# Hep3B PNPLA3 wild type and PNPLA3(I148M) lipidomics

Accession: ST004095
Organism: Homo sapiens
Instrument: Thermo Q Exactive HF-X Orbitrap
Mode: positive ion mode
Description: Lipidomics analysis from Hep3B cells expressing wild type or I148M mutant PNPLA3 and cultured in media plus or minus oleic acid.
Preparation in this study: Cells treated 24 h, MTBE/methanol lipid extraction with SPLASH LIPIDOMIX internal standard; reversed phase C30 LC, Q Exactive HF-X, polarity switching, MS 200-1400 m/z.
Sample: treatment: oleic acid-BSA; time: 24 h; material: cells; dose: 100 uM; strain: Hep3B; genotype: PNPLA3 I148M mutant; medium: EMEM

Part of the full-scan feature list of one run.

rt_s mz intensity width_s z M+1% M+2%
523 313.274 8.2e5 8 1 19 -
523 828.554 5.5e5 17 1 58 -
523 812.543 1.5e6 7 1 48 -
523 639.582 1.3e6 25 1 49 -
524 520.434 7.0e5 8 1 40 -
524 498.452 6.8e5 9 1 37 -
525 1022.662 1.3e6 7 1 51 25
525 736.490 6.5e5 8 1 50 17
526 566.454 9.1e5 19 1 43 -
527 657.593 5.3e6 26 1 45 13
527 638.628 5.8e5 25 - - -
528 674.620 7.9e5 24 - - -
532 637.624 1.4e6 24 - - -
533 712.527 7.7e5 13 1 49 -
533 800.520 7.4e5 14 1 47 -
533 702.506 1.2e6 39 1 42 -
534 843.514 6.3e6 7 1 52 13
534 900.559 2.0e6 5 1 54 19
534 803.521 2.0e6 8 1 40 13
534 750.564 1.5e6 9 1 40 -
534 623.503 1.5e6 6 1 45 13
534 865.496 1.0e6 12 1 56 15
534 859.482 9.0e5 8 1 61 21
534 1659.086 8.9e5 4 1 89 39
534 649.519 6.2e5 7 1 48 -
534 1496.068 6.1e5 5 1 90 43
534 722.533 5.5e5 14 - - -
535 697.525 6.5e6 8 1 39 9
535 824.579 7.0e5 14 1 53 -
535 883.533 6.8e5 5 1 53 -
535 713.498 5.3e5 7 1 62 -
536 878.569 1.0e6 12 1 64 29
539 848.580 5.2e5 12 1 59 -
543 745.656 4.6e6 49 - - -
543 657.593 4.3e6 39 1 52 -
543 679.575 1.1e6 42 1 46 -
543 639.583 1.0e6 30 - - -
543 772.549 7.0e5 14 1 55 -
543 217.105 5.3e5 45 - - -
546 674.620 5.6e5 33 - - -
548 637.624 1.2e6 31 1 41 -
549 748.549 9.1e5 48 - - -
549 864.574 5.5e5 9 1 72 -
550 798.566 1.5e6 12 - - -
551 764.544 2.5e6 14 1 47 -
551 311.258 1.7e6 15 1 18 -
551 747.517 1.1e6 14 1 41 -
552 814.559 3.1e6 7 1 52 -
552 683.609 2.3e6 81 1 47 -
552 736.491 2.0e6 6 1 44 17
552 700.489 1.2e6 11 - - -
553 728.522 3.5e6 61 1 45 -
553 361.273 1.5e6 7 1 26 -
553 797.532 9.0e5 7 - - -
553 739.515 8.3e5 9 1 45 24
553 707.025 8.2e5 12 - - -
553 696.156 8.2e5 12 - - -
553 799.570 7.5e5 13 1 52 -
553 659.601 5.4e5 31 - - -
555 659.513 1.0e6 12 1 34 -
555 739.571 6.3e5 45 - - -
557 854.569 4.0e6 13 1 55 20
557 766.538 2.0e6 16 1 47 14
558 840.574 1.7e6 10 1 57 23
558 1010.663 1.0e6 7 1 59 24
558 387.289 8.3e5 7 1 31 -
560 290.269 5.6e5 239 - - -
562 623.503 5.1e5 6 1 41 -
563 762.507 6.2e6 15 - - -
563 790.558 5.5e6 8 1 42 -
563 337.274 3.4e6 8 1 22 -
563 795.515 9.7e5 9 1 53 -
563 900.560 6.9e5 6 1 48 -
564 773.532 1.7e6 8 1 37 12
564 826.535 1.3e6 13 1 59 16
564 764.513 9.7e5 14 - - -
566 792.555 2.4e6 17 1 45 -
566 874.557 1.2e6 10 1 47 -
566 816.574 7.1e5 9 1 78 26
566 363.289 5.8e5 7 1 25 -
567 716.521 1.3e6 35 1 40 -
568 727.575 2.8e6 13 1 43 11
568 880.586 6.0e5 13 1 62 -
569 726.505 4.1e6 26 1 43 -
569 763.510 3.0e6 15 - - -
569 926.575 2.2e6 6 1 55 19
569 776.519 8.9e5 14 1 49 -
570 649.519 1.5e6 6 1 49 15
570 909.548 7.8e5 6 1 47 -
572 750.507 6.7e5 9 1 48 -
574 723.600 3.8e6 52 1 49 17
574 808.513 1.8e6 8 1 42 16
574 566.419 5.2e5 10 1 46 -
575 677.559 3.9e6 11 1 36 -
575 746.659 2.0e6 51 - - -
575 712.492 1.5e6 7 1 36 15
575 725.688 8.0e5 54 - - -
575 352.246 6.9e5 49 - - -
575 802.596 6.2e5 18 - - -
577 704.557 6.8e5 4 - - -
